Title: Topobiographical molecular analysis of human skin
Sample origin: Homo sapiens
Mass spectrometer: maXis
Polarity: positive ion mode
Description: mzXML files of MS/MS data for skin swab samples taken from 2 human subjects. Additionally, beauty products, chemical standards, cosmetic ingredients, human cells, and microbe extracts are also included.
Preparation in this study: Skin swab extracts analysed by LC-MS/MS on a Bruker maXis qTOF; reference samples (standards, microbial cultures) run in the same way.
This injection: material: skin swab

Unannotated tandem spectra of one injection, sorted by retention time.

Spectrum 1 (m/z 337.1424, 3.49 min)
peak_mz  int
335.184  1000
319.232  461
301.183  461
301.142  557
294.070  500
256.147  539
232.073  481
221.120  481
155.064  461
154.095  442
143.091  461
137.099  481
120.083  481
105.032  442

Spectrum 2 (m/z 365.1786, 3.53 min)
peak_mz  int
363.178  1000
349.170  342
331.182  487
310.207  461
263.125  395
261.127  368
243.091  710
195.106  461
194.047  342
183.095  618
161.993  329
126.038  329
121.101  513
95.087  434

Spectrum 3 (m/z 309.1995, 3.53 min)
peak_mz  int
307.195  743
307.148  743
293.211  897
293.175  769
275.199  743
252.103  948
251.101  897
183.099  897
173.136  692
161.093  1000
159.066  743
155.109  769
128.030  718
105.050  718

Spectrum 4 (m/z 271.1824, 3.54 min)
peak_mz  int
269.194  366
250.108  366
225.107  479
165.095  394
159.113  366
151.109  1000
143.038  380
134.104  352
133.104  521
123.115  605
119.053  352
112.042  394
109.070  380
107.086  563

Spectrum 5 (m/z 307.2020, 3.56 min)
peak_mz  int
291.195  117
273.181  167
213.126  352
201.126  109
189.122  129
187.111  408
173.096  138
159.083  135
147.115  129
147.081  255
135.081  150
133.062  314
131.048  1000
107.050  586

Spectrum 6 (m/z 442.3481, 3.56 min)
peak_mz  int
440.226  378
426.277  393
425.273  1000
283.169  489
233.076  459
218.145  304
217.132  326
191.126  600
177.112  311
173.116  860
147.102  956
133.084  541
129.091  659
103.075  689

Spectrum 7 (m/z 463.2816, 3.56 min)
peak_mz  int
409.206  348
391.191  185
373.180  211
350.186  224
349.180  1000
319.171  297
308.171  204
307.169  818
284.172  198
283.168  447
173.059  236
132.053  211
131.049  271
107.049  914

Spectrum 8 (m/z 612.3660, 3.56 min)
peak_mz  int
409.206  154
361.175  162
349.177  197
308.168  143
307.168  587
301.179  154
295.104  143
284.170  377
283.169  1000
277.097  143
189.128  135
133.048  186
115.037  154
107.049  585

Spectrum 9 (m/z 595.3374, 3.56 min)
peak_mz  int
409.201  298
379.192  155
373.179  149
349.178  511
331.173  169
308.170  382
307.168  1000
296.107  155
295.101  306
283.168  382
173.058  160
131.048  188
115.038  317
107.050  334

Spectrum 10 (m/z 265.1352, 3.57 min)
peak_mz  int
223.092  144
217.086  432
206.089  144
205.085  1000
203.070  186
190.061  347
175.074  102
174.060  131
173.059  845
147.045  133
145.065  176
128.061  125
115.055  182
102.047  125

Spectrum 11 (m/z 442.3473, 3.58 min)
peak_mz  int
439.255  775
425.267  653
391.208  877
275.125  796
258.082  530
234.071  571
233.077  1000
223.160  530
191.128  551
149.096  1000
147.099  980
145.016  592
123.043  612
113.066  551

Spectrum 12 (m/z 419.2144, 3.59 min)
peak_mz  int
401.161  279
383.149  276
330.108  299
265.106  231
235.096  480
217.086  541
206.090  217
205.086  1000
190.060  251
173.058  214
167.070  288
145.064  151
128.063  139
115.053  226

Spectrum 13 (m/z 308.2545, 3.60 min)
peak_mz  int
291.196  252
290.213  163
251.105  240
233.203  142
210.084  142
206.156  146
192.137  146
167.068  159
162.091  264
151.110  285
136.075  691
123.068  264
122.059  1000
94.064  167

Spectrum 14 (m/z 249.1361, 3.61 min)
peak_mz  int
233.122  490
220.082  608
219.088  1000
205.991  627
196.047  451
187.130  490
151.071  569
150.935  432
133.047  588
125.036  451
123.109  530
113.057  432
107.081  471
107.049  432

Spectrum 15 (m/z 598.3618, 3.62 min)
peak_mz  int
595.330  75
590.662  70
579.346  73
538.726  70
387.142  77
373.184  70
355.108  70
337.143  77
320.177  73
253.142  70
200.093  70
185.077  84
184.072  1000
124.999  318

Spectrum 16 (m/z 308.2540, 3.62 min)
peak_mz  int
290.208  883
251.112  930
245.155  767
211.108  883
175.125  605
163.119  883
150.089  814
149.082  605
141.083  628
136.074  930
123.071  930
122.060  1000
105.075  628
93.069  628

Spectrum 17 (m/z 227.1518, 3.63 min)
peak_mz  int
225.110  97
210.121  143
209.117  549
182.124  99
181.123  552
164.115  94
163.112  1000
151.114  109
149.059  183
145.101  153
136.119  142
135.117  549
125.060  115
105.073  97

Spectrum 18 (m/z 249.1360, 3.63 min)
peak_mz  int
247.139  590
217.078  718
215.969  641
205.129  692
193.062  1000
191.032  538
190.057  538
187.084  615
178.132  538
177.178  743
165.149  641
163.109  564
151.079  590
117.125  538

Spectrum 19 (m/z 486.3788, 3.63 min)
peak_mz  int
484.275  255
470.297  346
469.301  791
275.095  242
261.163  248
217.143  399
191.127  360
173.114  588
148.105  320
147.102  1000
133.086  235
129.091  568
117.090  268
103.075  771

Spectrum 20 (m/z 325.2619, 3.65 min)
peak_mz  int
323.184  151
309.144  73
307.185  113
297.051  78
289.174  73
273.187  98
266.084  78
251.095  93
235.133  76
234.166  103
233.166  1000
207.132  76
142.051  71
91.055  93

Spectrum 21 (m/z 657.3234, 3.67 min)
peak_mz  int
385.122  70
363.159  70
344.104  69
343.102  478
341.185  84
339.157  127
321.147  104
297.149  73
283.083  77
199.060  79
182.055  147
181.049  1000
133.065  82
107.050  79

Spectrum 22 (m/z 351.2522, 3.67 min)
peak_mz  int
349.196  1000
349.158  363
263.105  166
256.157  166
235.102  159
229.122  166
221.145  159
209.134  178
207.172  159
194.155  166
189.135  210
161.151  178
159.051  159
117.039  172

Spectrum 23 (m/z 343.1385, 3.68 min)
peak_mz  int
341.191  109
311.224  136
309.202  79
309.174  104
293.212  102
199.055  119
193.156  77
181.052  94
164.080  119
163.075  1000
157.096  77
153.092  92
133.062  99
105.033  461

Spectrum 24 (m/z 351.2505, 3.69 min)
peak_mz  int
349.197  1000
335.185  340
333.174  350
315.193  474
309.719  309
297.164  268
277.140  536
248.122  268
247.052  268
235.136  299
179.035  268
165.095  258
149.098  278
134.110  258

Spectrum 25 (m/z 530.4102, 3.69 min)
peak_mz  int
508.330  337
497.280  348
489.962  315
489.321  728
449.173  457
365.140  337
239.033  315
175.096  370
173.119  1000
151.120  337
147.101  630
129.092  500
103.076  620
99.040  315

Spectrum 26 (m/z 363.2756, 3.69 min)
peak_mz  int
361.251  257
361.205  189
361.166  263
345.226  1000
293.222  176
278.143  223
277.111  176
244.123  182
195.100  257
191.078  358
173.115  270
163.074  750
153.093  277
109.066  169

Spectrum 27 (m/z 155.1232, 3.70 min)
peak_mz  int
138.096  106
137.097  328
127.112  363
120.086  116
119.085  224
113.059  291
110.105  181
109.101  1000
109.065  87
101.059  83
96.087  93
95.086  720
93.070  131
91.056  131

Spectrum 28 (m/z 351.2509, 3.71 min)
peak_mz  int
349.198  1000
349.154  357
333.161  248
291.194  166
268.099  153
263.093  440
262.129  159
221.122  306
203.100  178
171.083  159
163.073  153
126.830  153
126.081  166
105.036  178

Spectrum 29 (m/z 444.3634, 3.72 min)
peak_mz  int
429.214  464
427.287  774
409.273  464
309.201  443
245.137  742
233.078  753
228.132  454
227.125  557
191.125  464
175.132  1000
147.101  742
143.107  423
131.107  763
103.076  897

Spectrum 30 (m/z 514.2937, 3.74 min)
peak_mz  int
511.241  183
498.211  396
497.213  1000
479.281  154
392.153  200
323.173  300
282.114  192
281.109  508
261.135  337
219.076  725
217.107  525
215.148  183
155.069  304
111.045  242

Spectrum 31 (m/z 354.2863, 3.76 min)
peak_mz  int
352.217  1000
351.214  125
314.101  93
303.189  149
229.141  142
211.085  86
209.074  93
191.127  256
157.084  107
149.123  83
148.104  128
147.103  374
125.098  86
103.075  467

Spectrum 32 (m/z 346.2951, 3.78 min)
peak_mz  int
313.223  133
312.223  457
311.220  1000
310.241  124
294.212  172
293.211  683
275.200  333
212.173  157
211.168  735
193.158  199
171.120  133
164.080  122
155.107  145
149.097  135

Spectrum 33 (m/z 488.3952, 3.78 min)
peak_mz  int
473.238  573
471.321  1000
469.250  632
451.265  662
435.271  441
429.273  529
339.231  471
312.128  456
245.152  485
191.122  853
147.101  647
131.102  779
121.059  544
103.077  573

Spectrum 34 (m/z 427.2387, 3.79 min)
peak_mz  int
425.276  425
425.206  1000
411.199  475
383.244  387
353.196  375
351.217  413
309.166  363
275.131  425
242.117  525
225.110  475
207.097  350
185.116  488
125.096  400
107.080  363

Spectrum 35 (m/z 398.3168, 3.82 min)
peak_mz  int
396.680  171
365.200  198
320.131  144
283.160  198
265.163  155
239.095  219
189.121  144
183.106  144
175.096  225
169.120  144
148.106  225
147.102  1000
131.110  139
103.075  449

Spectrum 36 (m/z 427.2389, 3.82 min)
peak_mz  int
425.215  1000
373.236  117
351.212  162
259.048  117
257.071  153
247.127  194
233.116  158
225.113  135
211.134  162
183.067  131
171.042  122
137.060  117
132.087  122
121.107  135

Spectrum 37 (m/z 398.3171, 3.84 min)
peak_mz  int
382.250  226
381.248  161
337.124  198
311.121  244
302.148  184
300.129  235
235.153  184
227.130  235
223.079  438
191.125  244
177.093  244
147.101  1000
117.091  198
103.075  912

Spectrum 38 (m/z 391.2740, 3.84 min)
peak_mz  int
389.195  285
374.229  216
373.222  1000
355.211  357
245.136  465
231.123  386
227.129  151
217.143  590
213.110  199
203.126  153
195.102  319
171.099  194
157.084  180
105.034  235

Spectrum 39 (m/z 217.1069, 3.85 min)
peak_mz  int
215.021  417
173.081  1000
169.102  400
159.119  417
154.132  417
153.128  783
136.121  450
135.115  983
125.098  383
111.041  383
109.101  367
105.031  433
101.061  583
101.022  417

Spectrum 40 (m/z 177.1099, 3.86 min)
peak_mz  int
175.148  112
175.106  50
163.131  55
158.009  50
147.107  50
147.034  200
129.025  88
123.042  208
117.037  57
106.038  81
105.034  1000
104.949  48
97.063  48
91.054  50

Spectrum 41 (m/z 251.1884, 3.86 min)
peak_mz  int
249.146  1000
230.114  298
203.145  274
188.141  274
182.127  286
177.054  286
170.104  345
152.112  310
149.094  428
138.156  298
135.086  274
118.005  310
105.067  286
101.952  274

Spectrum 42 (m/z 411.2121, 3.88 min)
peak_mz  int
409.232  394
393.188  252
379.206  291
374.222  331
373.216  803
355.217  394
351.140  425
217.140  307
217.082  1000
213.114  378
194.067  236
183.099  268
175.059  228
151.111  315

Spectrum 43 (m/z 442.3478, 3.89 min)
peak_mz  int
440.280  150
425.283  193
425.218  164
331.189  131
261.106  221
233.080  202
231.077  150
221.121  122
191.126  343
173.120  127
151.111  193
147.101  756
117.093  141
103.075  1000

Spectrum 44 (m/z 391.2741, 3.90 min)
peak_mz  int
389.192  146
375.231  108
374.224  254
373.221  1000
355.210  239
246.138  143
245.136  481
231.122  175
227.126  344
217.141  131
213.111  117
203.129  163
171.100  128
129.095  120

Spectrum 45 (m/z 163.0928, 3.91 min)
peak_mz  int
106.036  46
105.033  1000

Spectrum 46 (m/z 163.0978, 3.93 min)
peak_mz  int
161.063  239
160.985  282
160.071  304
159.053  250
153.080  239
145.124  239
145.098  217
137.104  293
132.062  282
131.056  217
107.069  261
107.041  272
105.033  1000
101.096  228

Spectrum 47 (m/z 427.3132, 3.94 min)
peak_mz  int
425.250  867
425.216  1000
395.204  517
373.271  517
327.225  600
297.171  600
233.076  633
227.127  750
213.135  433
203.083  533
195.071  416
155.062  467
149.055  683
133.085  733

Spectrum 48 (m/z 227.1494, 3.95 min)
peak_mz  int
225.144  279
211.100  195
209.155  200
193.118  205
183.110  153
177.009  147
175.091  168
155.106  353
149.060  1000
137.094  205
129.038  142
123.079  189
109.101  221
105.034  332

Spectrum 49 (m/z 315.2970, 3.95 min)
peak_mz  int
313.159  56
275.105  34
274.103  35
261.177  31
225.042  31
213.240  35
213.204  224
212.201  1000
153.114  41
150.061  77
149.060  587
113.102  30
106.036  35
105.033  88

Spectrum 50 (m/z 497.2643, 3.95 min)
peak_mz  int
436.178  130
435.170  152
391.148  241
323.165  342
282.111  364
281.114  998
261.135  226
261.105  246
219.076  1000
218.108  172
217.107  850
175.048  177
173.079  204
155.070  300

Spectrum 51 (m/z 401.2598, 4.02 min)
peak_mz  int
399.243  424
399.186  374
383.205  495
245.139  657
238.096  647
229.091  526
228.129  586
227.130  940
213.113  586
171.101  586
157.085  1000
129.093  374
125.094  677
111.079  404

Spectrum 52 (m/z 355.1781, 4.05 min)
peak_mz  int
291.073  45
273.066  131
261.132  24
238.073  34
237.083  33
236.080  1000
229.075  24
214.086  51
211.062  23
172.059  31
163.026  27
156.072  34
155.070  70
145.017  21

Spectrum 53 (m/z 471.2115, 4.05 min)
peak_mz  int
469.176  200
465.926  215
442.268  185
437.252  230
435.267  185
415.233  244
405.108  193
261.110  1000
255.124  185
252.098  230
233.078  437
193.123  200
166.062  185
130.077  185

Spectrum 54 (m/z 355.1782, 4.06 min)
peak_mz  int
291.076  47
273.064  126
258.102  55
238.077  30
237.081  76
236.081  1000
216.083  28
185.085  25
156.075  37
155.070  197
146.041  35
145.019  76
106.037  32
100.990  26

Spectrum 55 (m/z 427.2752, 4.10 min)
peak_mz  int
425.244  833
395.280  592
393.348  500
393.262  500
375.216  537
310.111  500
280.137  518
273.113  1000
261.116  667
233.125  556
219.139  556
172.089  537
143.105  611
123.045  537

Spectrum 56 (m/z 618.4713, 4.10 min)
peak_mz  int
616.068  544
523.249  561
497.685  491
415.008  527
381.183  649
379.165  895
347.174  632
319.119  509
261.107  491
225.128  474
159.121  474
149.095  667
147.102  1000
103.074  561

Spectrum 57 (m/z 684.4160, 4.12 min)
peak_mz  int
667.316  254
650.315  254
649.303  536
561.252  197
451.217  226
433.205  807
353.228  686
323.168  321
235.116  206
217.107  460
173.080  629
155.071  1000
127.075  187
111.044  278

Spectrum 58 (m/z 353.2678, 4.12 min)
peak_mz  int
351.213  1000
335.702  136
319.185  127
313.147  131
289.112  324
275.124  127
273.100  150
267.107  141
214.100  150
181.058  371
161.063  131
145.015  122
103.053  155
100.992  122

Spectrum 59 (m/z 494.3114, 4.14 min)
peak_mz  int
478.234  160
477.232  1000
475.267  69
461.254  61
459.313  62
457.242  73
443.309  67
389.183  71
261.109  317
259.093  447
155.073  234
143.107  64
137.060  62
111.046  116

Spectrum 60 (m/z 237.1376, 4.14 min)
peak_mz  int
217.198  27
214.086  28
172.052  29
164.077  108
163.075  1000
160.118  24
160.078  26
146.070  24
123.043  25
108.057  26
107.078  25
107.047  25
106.036  55
105.033  517

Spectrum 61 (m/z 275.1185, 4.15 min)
peak_mz  int
257.249  480
257.188  1000
241.143  500
235.169  519
203.133  500
183.118  615
161.086  480
147.124  480
143.074  865
131.085  461
129.072  519
121.101  480
119.079  461
97.065  480

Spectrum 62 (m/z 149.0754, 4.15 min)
peak_mz  int
121.971  94
106.036  137
105.033  1000
79.023  118

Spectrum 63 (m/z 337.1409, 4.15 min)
peak_mz  int
325.658  628
321.167  675
301.178  954
293.045  1000
253.158  582
229.120  582
218.104  628
209.071  582
201.059  628
179.094  721
157.103  628
152.114  605
148.054  628
123.118  628

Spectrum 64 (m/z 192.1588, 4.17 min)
peak_mz  int
185.101  71
173.131  68
149.965  77
135.118  118
135.081  112
133.018  77
120.051  311
119.049  1000
115.007  74
105.072  77
105.034  89
101.076  74
100.074  68
91.054  240

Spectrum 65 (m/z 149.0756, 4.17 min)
peak_mz  int
147.035  125
132.096  104
112.990  104
106.040  120
105.033  1000

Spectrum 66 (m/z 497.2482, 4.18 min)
peak_mz  int
495.297  48
463.307  40
443.317  35
443.247  34
427.277  32
421.175  29
377.264  30
369.198  31
337.101  53
262.112  238
261.109  1000
165.062  30
123.080  29
96.090  30

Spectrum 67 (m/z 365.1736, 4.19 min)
peak_mz  int
363.208  1000
363.134  547
331.232  793
279.063  491
247.071  510
243.095  642
212.077  1000
183.098  472
180.115  528
175.081  472
166.098  472
157.098  566
142.098  453
109.101  453

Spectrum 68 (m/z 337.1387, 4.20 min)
peak_mz  int
335.220  1000
335.181  803
321.198  785
271.135  500
262.197  446
221.101  446
217.166  500
205.034  464
181.077  482
167.070  446
135.118  464
119.090  446
115.052  464
105.032  660

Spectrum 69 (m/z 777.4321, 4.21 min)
peak_mz  int
775.468  645
774.392  629
683.703  629
587.005  629
451.265  742
437.175  1000
436.234  629
263.095  613
201.128  661
147.116  887
147.078  677
145.100  645
131.083  758
95.048  693

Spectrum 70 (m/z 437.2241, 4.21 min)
peak_mz  int
435.271  377
435.165  109
434.214  116
418.240  127
403.243  120
378.158  120
377.156  1000
317.133  243
299.706  109
236.133  141
235.132  239
227.127  112
208.074  170
127.094  105

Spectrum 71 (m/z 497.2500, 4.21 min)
peak_mz  int
495.286  74
495.216  68
463.301  59
461.339  54
437.184  86
423.304  38
337.116  44
323.176  40
262.112  146
261.110  1000
259.092  347
139.048  42
105.071  38
93.073  40

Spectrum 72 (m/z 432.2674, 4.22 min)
peak_mz  int
415.231  63
413.212  70
395.239  61
296.157  99
295.153  530
246.146  68
245.140  101
236.137  151
235.134  1000
227.127  122
226.089  79
208.076  66
181.122  65
105.071  74

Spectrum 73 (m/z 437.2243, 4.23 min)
peak_mz  int
435.267  1000
417.239  428
416.237  186
398.225  214
378.163  237
377.157  786
247.146  274
246.141  363
245.141  260
235.139  144
228.128  386
227.130  330
171.101  195
105.066  158

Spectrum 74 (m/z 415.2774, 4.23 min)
peak_mz  int
399.236  112
398.222  186
397.221  387
245.140  150
228.130  160
227.127  1000
189.111  508
172.103  136
171.102  790
135.082  95
125.097  358
99.043  103
97.102  208
95.047  122

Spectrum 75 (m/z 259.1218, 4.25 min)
peak_mz  int
245.112  424
245.065  661
241.103  424
236.097  763
235.087  424
227.056  1000
199.155  424
177.173  407
164.081  746
163.072  492
138.968  610
119.016  458
106.041  407
91.053  424

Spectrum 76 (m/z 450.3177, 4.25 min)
peak_mz  int
417.246  45
416.236  151
415.232  792
398.218  59
397.221  254
247.141  50
246.142  205
245.137  1000
228.131  69
227.127  578
189.111  57
171.103  59
125.095  60
107.085  57

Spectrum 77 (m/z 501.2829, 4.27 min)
peak_mz  int
499.269  75
499.238  70
498.209  129
484.257  54
469.238  59
337.101  68
325.163  47
285.151  47
265.140  108
262.113  73
261.109  1000
254.172  47
231.044  52
186.120  50

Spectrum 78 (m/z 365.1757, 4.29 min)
peak_mz  int
363.208  1000
363.183  933
349.192  517
347.194  600
345.168  433
310.195  450
212.071  517
195.121  483
167.114  483
167.068  616
164.083  417
155.109  417
145.064  450
105.073  450

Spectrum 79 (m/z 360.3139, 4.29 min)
peak_mz  int
323.184  132
303.165  85
292.198  81
269.178  85
245.093  85
175.141  92
164.079  244
163.075  1000
151.030  81
131.092  85
116.058  95
108.047  78
106.033  78
105.034  359

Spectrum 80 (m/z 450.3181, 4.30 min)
peak_mz  int
433.246  28
417.238  43
416.235  206
415.233  1000
398.227  53
397.223  206
246.141  52
245.138  401
228.131  80
227.128  672
171.101  33
125.095  30

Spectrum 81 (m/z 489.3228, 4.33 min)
peak_mz  int
472.259  352
471.260  1000
469.151  216
453.249  208
355.175  365
302.168  254
301.164  581
283.158  403
261.108  246
245.137  576
235.132  199
228.132  191
227.126  636
111.044  174

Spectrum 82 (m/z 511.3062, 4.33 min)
peak_mz  int
509.296  835
509.244  371
489.311  371
475.320  402
367.177  412
364.212  526
363.204  1000
345.192  474
327.179  619
261.121  402
219.086  773
211.131  454
201.084  546
183.072  495

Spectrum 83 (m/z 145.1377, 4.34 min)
peak_mz  int
143.109  78
129.063  78
127.113  75
118.093  71
117.091  1000
115.073  319
109.100  380
107.088  81
105.069  88
104.081  95
103.075  817
100.079  75
99.079  75
93.041  85

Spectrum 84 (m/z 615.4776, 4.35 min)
peak_mz  int
490.319  186
489.306  363
471.294  183
365.207  117
364.212  178
363.203  1000
346.199  178
345.194  323
327.182  530
237.101  141
219.090  196
201.079  276
183.068  350
133.067  114

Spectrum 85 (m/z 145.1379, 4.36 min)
peak_mz  int
143.105  157
142.082  264
131.963  149
130.077  182
127.114  165
122.017  223
117.090  760
115.074  537
115.054  215
110.103  165
109.100  264
104.081  174
103.075  1000
99.079  157

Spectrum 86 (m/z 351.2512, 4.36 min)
peak_mz  int
349.197  1000
349.172  420
299.685  377
298.183  391
295.203  377
293.215  406
291.848  391
269.123  377
218.078  406
193.115  492
187.098  377
167.099  391
159.121  377
110.976  594

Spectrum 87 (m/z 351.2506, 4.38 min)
peak_mz  int
349.198  1000
343.312  211
335.185  219
314.168  254
251.166  254
237.103  202
235.089  211
233.152  202
195.105  491
179.059  211
125.093  228
116.063  211
105.032  202
103.043  228

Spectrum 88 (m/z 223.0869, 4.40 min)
peak_mz  int
221.151  248
209.068  202
209.012  729
208.029  372
207.135  388
207.033  1000
202.103  380
189.128  295
180.096  202
179.954  202
179.137  357
151.025  326
135.077  310
133.013  279

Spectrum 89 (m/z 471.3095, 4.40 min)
peak_mz  int
469.258  146
468.234  165
454.257  199
453.245  209
341.116  165
301.226  146
283.150  165
273.185  189
261.111  1000
245.133  170
233.077  364
227.126  418
209.113  204
181.122  165

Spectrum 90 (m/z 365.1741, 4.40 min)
peak_mz  int
363.210  261
363.176  1000
282.130  235
263.164  426
234.097  261
197.081  243
193.126  365
165.128  226
159.108  261
135.040  226
131.087  226
125.096  313
107.086  226
105.070  226

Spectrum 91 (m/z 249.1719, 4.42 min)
peak_mz  int
247.214  255
247.135  1000
235.108  255
230.106  255
229.120  234
205.116  266
202.105  277
198.098  234
193.065  277
167.066  255
151.074  245
147.042  245
143.022  287
119.085  224
